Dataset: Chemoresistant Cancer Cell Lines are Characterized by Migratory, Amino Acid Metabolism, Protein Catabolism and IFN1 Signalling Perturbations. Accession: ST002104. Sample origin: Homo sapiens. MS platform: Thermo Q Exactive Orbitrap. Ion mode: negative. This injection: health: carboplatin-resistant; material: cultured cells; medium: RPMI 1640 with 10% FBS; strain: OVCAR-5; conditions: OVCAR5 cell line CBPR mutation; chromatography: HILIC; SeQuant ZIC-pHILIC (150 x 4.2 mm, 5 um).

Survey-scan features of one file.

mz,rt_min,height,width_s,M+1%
579.8122,15.81,7.3e6,33,-
526.8377,15.81,5.6e6,33,-
632.7948,15.82,5.4e6,31,-
601.8045,15.82,2.9e6,33,-
599.8318,15.82,2.8e6,31,-
228.9314,15.84,1.6e8,55,3
368.8834,15.84,3.1e6,34,-
268.9240,15.85,1.6e7,50,-
462.8677,15.85,9.2e6,37,-
401.3688,15.85,5.2e6,34,-
504.8589,15.85,3.0e6,33,-
652.8173,15.85,2.6e6,17,-
206.9496,15.87,4.1e7,59,-
378.8853,15.87,2.1e7,43,-
295.9062,15.87,4.9e6,44,-
674.7955,15.87,2.8e6,24,-
205.9656,15.87,2.7e6,34,-
325.9035,15.87,2.7e6,36,-
122.9673,15.88,4.7e7,64,-
440.8864,15.88,1.3e7,47,-
389.8764,15.88,1.1e7,34,-
621.8140,15.88,3.9e6,32,-
557.8406,15.88,3.4e6,30,-
230.9357,15.88,2.8e6,46,-
100.9854,15.90,6.9e7,6,-
336.8950,15.90,7.7e6,36,-
654.7867,15.90,4.2e6,31,-
246.9421,15.90,3.1e6,41,-
696.7761,15.90,3.0e6,28,-
188.9390,15.91,1.2e8,59,3
166.9571,15.91,4.3e7,63,-
1098.6519,15.91,2.8e6,33,-
314.8997,15.93,6.8e6,34,-
791.7405,15.93,3.5e6,30,-
613.7988,15.97,3.2e6,34,48
89.0242,16.08,6.9e6,14,-
100.9854,16.12,6.2e7,9,-
482.8281,16.17,3.0e6,13,-
376.8644,16.18,9.4e6,16,-
396.8583,16.18,4.2e6,15,-
365.8735,16.18,2.9e6,13,-
648.7715,16.18,2.8e6,15,-
670.7534,16.20,5.0e6,16,-
304.9005,16.20,4.3e6,16,-
348.8880,16.20,4.2e6,46,-
449.8431,16.20,3.2e6,13,13
476.8355,16.20,2.9e6,17,-
158.9438,16.21,1.6e7,17,-
370.8719,16.21,1.5e7,16,4
436.8436,16.21,1.5e7,15,-
96.9694,16.21,1.3e7,8,-
323.8825,16.21,8.9e6,14,-
418.8554,16.21,5.5e6,16,-
564.7895,16.21,5.4e6,15,-
520.8256,16.21,4.4e6,16,-
542.8077,16.21,3.9e6,14,-
180.9517,16.21,3.6e6,20,-
429.8462,16.21,3.3e6,15,-
224.9155,16.23,2.2e7,18,-
330.8796,16.23,1.2e7,16,-
352.8610,16.23,4.5e6,13,-
308.8982,16.23,3.9e6,16,-
264.9080,16.24,1.6e7,18,-
458.8254,16.24,3.6e6,15,-
354.8824,16.24,2.8e6,10,-
471.8371,16.24,2.7e6,17,-
100.9854,16.26,5.6e7,12,-
118.9513,16.27,4.0e6,23,-
145.0140,16.32,5.4e6,13,7
89.0242,16.41,5.8e6,10,-
100.9854,16.47,4.7e7,5,-
89.0242,16.50,5.3e6,5,-
89.0242,16.61,6.0e6,7,-
133.0140,16.62,8.9e7,12,5
565.0466,16.65,2.8e6,15,-
94.9804,16.71,2.7e6,69,-
223.7979,16.76,1.8e7,217,2
114.9015,16.76,1.2e7,278,-
221.8002,16.76,1.2e7,202,-
312.7306,16.76,6.6e6,132,-
115.0034,16.76,5.9e6,20,5
214.8323,16.76,5.1e6,114,-
314.7284,16.76,4.9e6,138,-
212.8343,16.76,4.5e6,142,-
310.7327,16.76,3.1e6,138,-
227.7932,16.76,3.0e6,201,-
116.8993,16.77,9.1e6,275,-
94.9804,16.83,2.7e6,12,-
89.0242,16.91,5.8e6,18,-
89.0242,17.03,6.0e6,7,-
232.7635,17.06,2.0e7,28,-
294.7645,17.06,1.8e7,208,-
234.7611,17.06,1.5e7,29,-
292.7667,17.06,1.1e7,209,-
230.7659,17.06,1.1e7,30,-
236.7586,17.06,5.4e6,27,-
298.7604,17.06,3.2e6,204,-
383.6971,17.06,3.2e6,188,-
89.0242,17.17,6.7e6,10,-
179.0558,17.26,5.1e7,13,7
